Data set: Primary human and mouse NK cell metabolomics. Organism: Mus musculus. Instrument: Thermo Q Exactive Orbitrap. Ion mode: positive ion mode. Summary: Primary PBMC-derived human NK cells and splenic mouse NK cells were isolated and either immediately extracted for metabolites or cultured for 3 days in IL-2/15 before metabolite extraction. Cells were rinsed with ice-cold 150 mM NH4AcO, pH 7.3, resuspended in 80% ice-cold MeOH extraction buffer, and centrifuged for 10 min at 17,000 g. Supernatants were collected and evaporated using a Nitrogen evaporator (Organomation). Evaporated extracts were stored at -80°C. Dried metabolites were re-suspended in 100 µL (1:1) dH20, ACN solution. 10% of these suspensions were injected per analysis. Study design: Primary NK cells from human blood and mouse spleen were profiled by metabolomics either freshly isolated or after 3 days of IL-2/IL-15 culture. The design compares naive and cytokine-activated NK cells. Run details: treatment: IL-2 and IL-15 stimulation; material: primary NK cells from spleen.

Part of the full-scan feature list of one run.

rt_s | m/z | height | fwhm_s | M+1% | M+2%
332 | 102.055 | 1.9e3 | 20 | - | -
335 | 116.144 | 5.9e3 | 34 | - | -
335 | 328.202 | 3.3e3 | 292 | - | -
335 | 86.061 | 3.0e3 | 107 | - | -
335 | 302.160 | 2.5e3 | 44 | - | -
335 | 177.128 | 2.3e3 | 19 | - | -
335 | 223.169 | 2.2e3 | 46 | - | -
335 | 140.082 | 2.1e3 | 12 | - | -
337 | 197.165 | 2.5e3 | 117 | - | -
337 | 283.154 | 2.0e3 | 17 | - | -
339 | 123.041 | 1.4e4 | 107 | - | -
339 | 138.055 | 1.1e4 | 22 | - | -
339 | 133.032 | 8.6e3 | 20 | - | -
339 | 200.184 | 4.2e3 | 316 | - | -
339 | 245.113 | 3.3e3 | 132 | - | -
339 | 275.091 | 3.2e3 | 172 | - | -
339 | 255.123 | 2.7e3 | 49 | - | -
339 | 185.092 | 2.0e3 | 34 | - | -
339 | 99.092 | 1.8e3 | 15 | - | -
342 | 165.051 | 6.5e3 | 22 | - | -
342 | 208.134 | 2.7e3 | 44 | - | -
342 | 332.206 | 2.5e3 | 107 | - | -
342 | 200.165 | 2.3e3 | 37 | - | -
342 | 127.112 | 2.3e3 | 42 | - | -
345 | 181.029 | 2.6e3 | 29 | - | -
345 | 142.098 | 2.2e3 | 25 | - | -
347 | 205.097 | 1.0e4 | 20 | - | -
347 | 188.071 | 6.2e3 | 22 | - | -
347 | 219.098 | 6.0e3 | 10 | - | -
347 | 249.123 | 3.5e3 | 169 | - | -
347 | 91.095 | 3.2e3 | 51 | - | -
347 | 108.081 | 2.3e3 | 20 | - | -
347 | 243.159 | 2.3e3 | 39 | - | -
347 | 179.154 | 2.0e3 | 29 | - | -
349 | 171.077 | 1.2e4 | 7 | - | -
349 | 229.118 | 7.2e3 | 32 | - | -
349 | 141.066 | 6.0e3 | 10 | - | -
349 | 154.086 | 2.7e3 | 134 | - | -
349 | 170.081 | 2.6e3 | 71 | - | -
349 | 344.227 | 2.5e3 | 12 | - | -
349 | 192.123 | 2.0e3 | 32 | - | -
352 | 273.133 | 6.1e3 | 37 | - | -
352 | 256.059 | 3.5e3 | 318 | - | -
352 | 275.149 | 3.1e3 | 121 | - | -
352 | 276.180 | 3.0e3 | 100 | - | -
352 | 331.174 | 3.0e3 | 103 | - | -
352 | 214.108 | 2.7e3 | 144 | - | -
352 | 261.133 | 2.3e3 | 15 | - | -
352 | 211.170 | 2.2e3 | 20 | - | -
354 | 212.079 | 4.3e3 | 97 | - | -
354 | 177.149 | 3.8e3 | 59 | - | -
354 | 424.186 | 2.9e3 | 100 | - | -
354 | 259.190 | 2.6e3 | 51 | - | -
354 | 231.123 | 2.5e3 | 44 | - | -
354 | 211.144 | 2.5e3 | 41 | - | -
354 | 80.050 | 2.4e3 | 32 | - | -
354 | 150.121 | 2.2e3 | 25 | - | -
354 | 315.180 | 2.2e3 | 27 | - | -
354 | 461.139 | 2.2e3 | 25 | - | -
354 | 354.212 | 2.1e3 | 25 | - | -
354 | 267.159 | 1.9e3 | 12 | - | -
357 | 156.158 | 9.4e3 | 27 | - | -
357 | 171.121 | 3.8e3 | 71 | - | -
357 | 89.080 | 3.2e3 | 227 | - | -
357 | 150.027 | 2.9e3 | 129 | - | -
357 | 244.191 | 2.7e3 | 126 | - | -
357 | 294.134 | 2.2e3 | 29 | - | -
359 | 257.186 | 5.8e3 | 27 | - | -
359 | 129.102 | 5.5e3 | 27 | - | -
359 | 215.103 | 3.6e3 | 202 | - | -
359 | 244.133 | 2.9e3 | 90 | - | -
359 | 253.143 | 2.9e3 | 114 | - | -
359 | 225.123 | 2.7e3 | 202 | - | -
359 | 276.144 | 2.2e3 | 31 | - | -
359 | 280.122 | 2.1e3 | 27 | - | -
359 | 291.144 | 2.0e3 | 22 | - | -
361 | 212.082 | 7.4e3 | 136 | - | -
361 | 128.082 | 5.0e3 | 310 | - | -
361 | 223.144 | 3.9e3 | 188 | - | -
361 | 123.092 | 3.2e3 | 234 | - | -
361 | 121.101 | 3.2e3 | 31 | - | -
361 | 115.087 | 2.6e3 | 22 | - | -
361 | 213.216 | 2.5e3 | 80 | - | -
361 | 205.017 | 2.4e3 | 27 | - | -
361 | 269.138 | 2.4e3 | 42 | - | -
361 | 163.087 | 1.7e3 | 29 | - | -
364 | 225.112 | 3.1e3 | 64 | - | -
364 | 168.113 | 3.1e3 | 316 | - | -
364 | 227.175 | 2.4e3 | 34 | - | -
364 | 181.097 | 2.1e3 | 24 | - | -
364 | 145.097 | 1.8e3 | 17 | - | -
366 | 148.097 | 5.8e3 | 27 | - | -
366 | 209.154 | 4.0e3 | 201 | - | -
366 | 132.066 | 3.0e3 | 22 | - | -
366 | 238.180 | 2.9e3 | 164 | - | -
366 | 312.159 | 2.7e3 | 64 | - | -
366 | 272.258 | 2.7e3 | 32 | - | -
366 | 287.222 | 2.6e3 | 85 | - | -
369 | 170.093 | 1.2e4 | 17 | - | -
369 | 212.112 | 4.6e3 | 109 | - | -
369 | 329.173 | 3.2e3 | 15 | - | -
369 | 114.111 | 3.2e3 | 134 | - | -
369 | 214.107 | 2.8e3 | 34 | - | -
369 | 235.137 | 2.6e3 | 17 | - | -
369 | 183.149 | 2.5e3 | 24 | - | -
369 | 322.186 | 2.2e3 | 22 | - | -
369 | 237.185 | 1.7e3 | 32 | - | -
371 | 212.109 | 7.1e3 | 119 | - | -
371 | 244.095 | 5.5e3 | 12 | - | -
371 | 231.159 | 3.5e3 | 227 | - | -
371 | 269.175 | 2.7e3 | 194 | - | -
371 | 245.149 | 2.6e3 | 57 | - | -
371 | 283.165 | 2.4e3 | 17 | - | -
371 | 353.207 | 2.4e3 | 42 | - | -
371 | 290.269 | 2.3e3 | 20 | - | -
371 | 161.096 | 1.8e3 | 22 | - | -
374 | 342.218 | 3.3e3 | 37 | - | -
374 | 212.075 | 2.8e3 | 78 | - | -
374 | 213.185 | 2.7e3 | 51 | - | -
374 | 274.201 | 2.7e3 | 56 | - | -
374 | 123.056 | 2.4e3 | 29 | - | -
374 | 227.164 | 2.3e3 | 44 | - | -
374 | 169.170 | 2.3e3 | 17 | - | -
374 | 187.133 | 1.9e3 | 44 | - | -
374 | 170.089 | 1.9e3 | 22 | - | -
376 | 168.138 | 7.3e3 | 432 | - | -
376 | 271.238 | 3.5e3 | 15 | - | -
376 | 316.175 | 3.2e3 | 227 | - | -
376 | 212.033 | 2.5e3 | 80 | - | -
376 | 346.222 | 2.3e3 | 44 | - | -
379 | 156.102 | 7.6e3 | 27 | - | -
379 | 211.097 | 2.4e3 | 41 | - | -
379 | 177.091 | 2.3e3 | 70 | - | -
379 | 267.159 | 2.3e3 | 15 | - | -
379 | 578.273 | 2.1e3 | 31 | - | -
379 | 140.082 | 2.0e3 | 17 | - | -
381 | 188.092 | 3.5e3 | 155 | - | -
381 | 326.196 | 3.4e3 | 20 | - | -
381 | 125.060 | 3.1e3 | 44 | - | -
381 | 128.107 | 2.8e3 | 20 | - | -
381 | 139.988 | 2.6e3 | 24 | - | -
381 | 86.097 | 2.2e3 | 48 | - | -
384 | 116.066 | 9.4e3 | 12 | - | -
384 | 100.040 | 7.4e3 | 339 | - | -
384 | 157.097 | 5.0e3 | 38 | - | -
384 | 229.155 | 4.2e3 | 21 | - | -
384 | 140.118 | 4.0e3 | 51 | - | -
384 | 292.175 | 3.9e3 | 308 | - | -
384 | 195.088 | 3.0e3 | 80 | - | -
384 | 150.128 | 2.4e3 | 17 | - | -
386 | 130.159 | 1.6e4 | 220 | - | -
386 | 116.074 | 1.1e4 | 15 | - | -
386 | 116.075 | 8.8e3 | 21 | - | -
386 | 175.072 | 5.6e3 | 15 | - | -
386 | 269.247 | 3.4e3 | 273 | - | -
386 | 163.076 | 2.8e3 | 53 | - | -
386 | 247.118 | 2.8e3 | 39 | - | -
386 | 452.322 | 2.6e3 | 26 | - | -
386 | 116.079 | 2.5e3 | 12 | - | -
386 | 234.071 | 2.3e3 | 17 | - | -
386 | 211.144 | 2.1e3 | 61 | - | -
388 | 215.176 | 7.7e3 | 19 | - | -
388 | 131.118 | 2.8e3 | 33 | - | -
388 | 85.077 | 2.8e3 | 15 | - | -
388 | 251.054 | 2.7e3 | 41 | - | -
388 | 213.131 | 2.5e3 | 31 | - | -
388 | 259.154 | 2.1e3 | 19 | - | -
391 | 117.068 | 5.0e3 | 19 | - | -
391 | 194.048 | 3.8e3 | 19 | - | -
391 | 257.222 | 3.5e3 | 12 | - | -
391 | 224.186 | 3.3e3 | 337 | - | -
391 | 286.165 | 2.6e3 | 70 | - | -
393 | 336.201 | 4.1e3 | 181 | - | -
393 | 117.077 | 2.4e3 | 12 | - | -
393 | 300.180 | 2.3e3 | 21 | - | -
393 | 280.176 | 2.0e3 | 48 | - | -
396 | 149.129 | 8.0e3 | 61 | - | -
396 | 178.986 | 2.7e3 | 43 | - | -
396 | 212.062 | 2.5e3 | 19 | - | -
396 | 236.149 | 2.4e3 | 28 | - | -
398 | 212.109 | 8.4e3 | 105 | - | -
398 | 174.033 | 4.7e3 | 12 | - | -
398 | 262.128 | 2.7e3 | 48 | - | -
398 | 183.149 | 2.2e3 | 26 | - | -
398 | 255.232 | 2.0e3 | 19 | - | -
400 | 333.169 | 4.3e3 | 19 | - | -
400 | 183.078 | 3.9e3 | 249 | - | -
400 | 164.136 | 2.9e3 | 85 | - | -
400 | 344.206 | 2.3e3 | 36 | - | -
400 | 364.233 | 2.3e3 | 12 | - | -
400 | 221.074 | 2.2e3 | 9 | - | -
400 | 269.138 | 2.2e3 | 24 | - | -
400 | 150.121 | 1.9e3 | 21 | - | -
402 | 129.091 | 3.6e3 | 172 | - | -
402 | 137.133 | 2.8e3 | 41 | - | -
402 | 165.128 | 2.2e3 | 31 | - | -
402 | 264.181 | 2.0e3 | 19 | - | -
405 | 146.081 | 1.1e4 | 29 | - | -
405 | 136.076 | 8.1e3 | 16 | - | -
405 | 165.055 | 5.9e3 | 14 | - | -
405 | 213.185 | 2.7e3 | 100 | - | -
405 | 294.154 | 2.1e3 | 19 | - | -
405 | 181.097 | 2.1e3 | 24 | - | -
405 | 150.113 | 2.1e3 | 19 | - | -
407 | 160.133 | 8.7e3 | 21 | - | -
407 | 182.191 | 5.9e3 | 39 | - | -
407 | 209.118 | 3.6e3 | 85 | - | -
407 | 116.144 | 3.5e3 | 82 | - | -
407 | 245.113 | 3.2e3 | 16 | - | -
407 | 95.086 | 2.5e3 | 19 | - | -
407 | 187.133 | 2.5e3 | 22 | - | -
407 | 284.149 | 2.4e3 | 78 | - | -
407 | 247.097 | 2.2e3 | 19 | - | -
410 | 173.092 | 2.2e3 | 19 | - | -
410 | 208.097 | 2.0e3 | 34 | - | -
410 | 162.128 | 2.0e3 | 22 | - | -
412 | 94.066 | 2.8e3 | 114 | - | -
412 | 210.149 | 1.9e3 | 13 | - | -
412 | 320.170 | 1.8e3 | 15 | - | -
417 | 209.165 | 2.1e3 | 29 | - | -
417 | 371.315 | 1.9e3 | 27 | - | -
417 | 326.196 | 1.9e3 | 22 | - | -
420 | 159.157 | 3.5e3 | 101 | - | -
420 | 175.108 | 3.4e3 | 17 | - | -
420 | 251.128 | 2.3e3 | 34 | - | -
420 | 222.113 | 2.0e3 | 25 | - | -
420 | 214.108 | 1.8e3 | 39 | - | -
422 | 213.216 | 3.6e3 | 164 | - | -
422 | 384.221 | 3.0e3 | 36 | - | -
422 | 250.128 | 2.4e3 | 39 | - | -
422 | 302.159 | 2.4e3 | 24 | - | -
422 | 290.269 | 2.3e3 | 25 | - | -
422 | 220.154 | 2.3e3 | 25 | - | -
422 | 353.207 | 2.2e3 | 46 | - | -
422 | 287.222 | 2.1e3 | 25 | - | -
422 | 283.154 | 2.1e3 | 22 | - | -
422 | 226.180 | 1.7e3 | 25 | - | -
425 | 252.144 | 5.7e3 | 32 | - | -
425 | 166.053 | 5.5e3 | 13 | - | -
425 | 203.053 | 4.9e3 | 20 | - | -
425 | 157.122 | 2.9e3 | 90 | - | -
425 | 229.155 | 2.9e3 | 41 | - | -
425 | 149.096 | 2.2e3 | 27 | - | -
425 | 119.040 | 1.9e3 | 25 | - | -
425 | 198.154 | 1.8e3 | 22 | - | -
427 | 147.022 | 8.6e3 | 20 | - | -
427 | 222.149 | 3.6e3 | 143 | - | -
427 | 109.102 | 2.4e3 | 32 | - | -
427 | 166.123 | 2.4e3 | 22 | - | -
427 | 163.112 | 2.3e3 | 63 | - | -
427 | 217.180 | 2.1e3 | 34 | - | -
427 | 165.128 | 1.9e3 | 15 | - | -
427 | 227.091 | 1.7e3 | 20 | - | -
430 | 145.170 | 3.4e3 | 30 | - | -
430 | 612.182 | 2.8e3 | 88 | - | -
430 | 211.170 | 2.1e3 | 12 | - | -
430 | 354.212 | 2.0e3 | 12 | - | -
430 | 99.092 | 1.9e3 | 47 | - | -
432 | 264.144 | 2.8e3 | 156 | - | -
432 | 152.047 | 2.3e3 | 21 | - | -
432 | 342.217 | 1.7e3 | 27 | - | -
432 | 209.158 | 1.5e3 | 22 | - | -
434 | 236.073 | 5.6e3 | 224 | - | -
434 | 113.060 | 3.0e3 | 53 | - | -
434 | 240.160 | 2.4e3 | 56 | - | -
434 | 155.118 | 2.3e3 | 82 | - | -
434 | 238.144 | 2.2e3 | 12 | - | -
434 | 227.175 | 2.1e3 | 24 | - | -
437 | 214.180 | 2.3e3 | 34 | - | -
437 | 211.097 | 2.3e3 | 32 | - | -
437 | 344.206 | 2.2e3 | 34 | - | -
437 | 116.127 | 2.1e3 | 19 | - | -
437 | 185.092 | 2.1e3 | 44 | - | -
437 | 183.149 | 2.0e3 | 22 | - | -
437 | 142.098 | 1.8e3 | 25 | - | -
439 | 205.069 | 6.0e3 | 19 | - | -
439 | 135.081 | 2.6e3 | 58 | - | -
439 | 294.155 | 2.3e3 | 17 | - | -
439 | 193.144 | 2.1e3 | 22 | - | -
439 | 304.212 | 2.0e3 | 25 | - | -
442 | 165.022 | 2.9e3 | 311 | - | -
442 | 212.117 | 2.8e3 | 32 | - | -
442 | 346.222 | 2.3e3 | 29 | - | -
442 | 274.201 | 2.2e3 | 36 | - | -
442 | 267.159 | 2.1e3 | 27 | - | -
444 | 247.058 | 1.5e4 | 14 | - | -
444 | 111.092 | 1.5e4 | 589 | - | -
444 | 212.033 | 2.2e3 | 54 | - | -
446 | 181.134 | 3.4e3 | 77 | - | -
446 | 124.041 | 3.4e3 | 146 | - | -
446 | 108.081 | 2.5e3 | 65 | - | -
446 | 212.149 | 2.5e3 | 49 | - | -
449 | 106.087 | 1.1e4 | 21 | - | -
449 | 253.143 | 2.8e3 | 39 | - | -
449 | 222.113 | 1.7e3 | 9 | - | -
451 | 121.102 | 3.3e3 | 176 | - | -
451 | 236.149 | 2.6e3 | 58 | - | -
451 | 302.196 | 2.3e3 | 56 | - | -
451 | 231.123 | 2.3e3 | 70 | - | -
451 | 260.186 | 2.1e3 | 24 | - | -
454 | 211.144 | 2.3e3 | 12 | - | -
454 | 196.181 | 1.7e3 | 22 | - | -
456 | 192.138 | 3.8e3 | 425 | - | -
456 | 177.149 | 2.8e3 | 100 | - | -
456 | 315.158 | 2.4e3 | 19 | - | -
456 | 247.118 | 2.2e3 | 39 | - | -
456 | 324.217 | 2.1e3 | 27 | - | -
459 | 150.128 | 2.4e3 | 21 | - | -
459 | 125.060 | 2.1e3 | 54 | - | -
461 | 97.061 | 5.2e3 | 33 | - | -
461 | 258.133 | 4.3e3 | 63 | - | -
461 | 208.134 | 2.5e3 | 109 | - | -
461 | 123.092 | 2.5e3 | 60 | - | -
461 | 300.202 | 2.5e3 | 16 | - | -
461 | 181.097 | 2.3e3 | 10 | - | -
461 | 187.133 | 2.3e3 | 48 | - | -
461 | 123.056 | 2.1e3 | 24 | - | -
461 | 119.118 | 2.0e3 | 36 | - | -
461 | 121.089 | 2.0e3 | 36 | - | -
461 | 241.180 | 2.0e3 | 48 | - | -
463 | 284.107 | 1.4e4 | 17 | - | -
463 | 362.084 | 1.4e4 | 17 | - | -
463 | 259.108 | 6.2e3 | 19 | - | -
463 | 283.110 | 5.1e3 | 17 | - | -
463 | 469.198 | 3.8e3 | 19 | - | -
463 | 86.097 | 3.0e3 | 48 | - | -
463 | 255.134 | 2.8e3 | 31 | - | -
463 | 176.092 | 2.7e3 | 41 | - | -
463 | 322.186 | 2.6e3 | 29 | - | -
463 | 286.274 | 2.4e3 | 17 | - | -
463 | 163.087 | 2.2e3 | 33 | - | -
466 | 258.124 | 1.3e4 | 17 | - | -
466 | 258.121 | 1.2e4 | 15 | - | -
466 | 296.066 | 9.5e3 | 19 | - | -
466 | 361.087 | 4.4e3 | 12 | - | -
466 | 125.000 | 4.1e3 | 17 | - | -
466 | 684.203 | 2.3e3 | 17 | - | -
466 | 250.128 | 2.3e3 | 43 | - | -
468 | 171.186 | 5.5e3 | 24 | - | -
468 | 464.373 | 3.5e3 | 45 | - | -
471 | 132.082 | 5.7e3 | 9 | - | -
471 | 132.071 | 4.6e3 | 9 | - | -
471 | 612.182 | 2.7e3 | 21 | - | -
471 | 240.160 | 2.6e3 | 24 | - | -
471 | 212.149 | 2.3e3 | 9 | - | -
473 | 86.061 | 1.4e4 | 19 | - | -
473 | 133.074 | 1.1e4 | 19 | - | -
473 | 343.153 | 1.0e4 | 19 | 18 | -
473 | 114.055 | 3.9e3 | 19 | - | -
473 | 198.097 | 3.6e3 | 31 | - | -
475 | 186.185 | 2.6e3 | 40 | - | -
477 | 217.130 | 7.8e3 | 16 | - | -
477 | 144.102 | 2.6e3 | 200 | - | -
477 | 304.212 | 2.4e3 | 19 | - | -
477 | 235.137 | 2.4e3 | 106 | - | -
477 | 211.144 | 2.4e3 | 18 | - | -
480 | 333.086 | 1.0e4 | 32 | - | -
480 | 203.053 | 8.3e3 | 21 | - | -
480 | 420.319 | 5.7e3 | 47 | - | -
480 | 384.221 | 2.8e3 | 33 | - | -
480 | 109.102 | 2.8e3 | 25 | - | -
480 | 288.253 | 2.8e3 | 16 | - | -
480 | 190.144 | 2.6e3 | 121 | - | -
482 | 105.066 | 7.0e3 | 267 | - | -
482 | 115.087 | 4.2e3 | 184 | - | -
482 | 134.097 | 4.2e3 | 51 | - | -
482 | 290.160 | 4.1e3 | 40 | - | -
482 | 119.090 | 3.4e3 | 81 | - | -
482 | 331.174 | 3.3e3 | 121 | - | -
482 | 128.071 | 2.9e3 | 69 | - | -
482 | 300.181 | 2.8e3 | 21 | - | -
482 | 214.107 | 2.7e3 | 42 | - | -
482 | 225.123 | 2.6e3 | 59 | - | -
485 | 190.050 | 5.5e3 | 59 | - | -
485 | 253.143 | 2.8e3 | 19 | - | -
485 | 225.112 | 2.7e3 | 113 | - | -
485 | 197.129 | 2.4e3 | 28 | - | -
485 | 324.217 | 2.1e3 | 17 | - | -
487 | 242.139 | 5.4e3 | 64 | - | -
487 | 130.044 | 4.4e3 | 11 | - | -
487 | 200.184 | 4.4e3 | 23 | - | -
487 | 188.092 | 3.4e3 | 81 | - | -
487 | 243.149 | 3.4e3 | 25 | - | -
487 | 284.149 | 3.2e3 | 57 | - | -
487 | 129.103 | 3.1e3 | 56 | - | -
487 | 286.165 | 3.1e3 | 52 | - | -
487 | 193.144 | 2.8e3 | 40 | - | -
487 | 227.164 | 2.6e3 | 25 | - | -
487 | 452.321 | 2.5e3 | 88 | - | -
487 | 209.118 | 2.5e3 | 93 | - | -
487 | 116.144 | 1.9e3 | 19 | - | -
489 | 126.103 | 6.3e3 | 139 | - | -
489 | 168.066 | 5.3e3 | 347 | - | -
489 | 91.131 | 4.3e3 | 32 | - | -
489 | 223.133 | 4.2e3 | 66 | - | -
489 | 225.196 | 3.6e3 | 103 | - | -
489 | 159.113 | 3.6e3 | 182 | - | -
489 | 157.086 | 3.2e3 | 98 | - | -
489 | 212.112 | 3.2e3 | 21 | - | -
489 | 269.247 | 3.1e3 | 69 | - | -
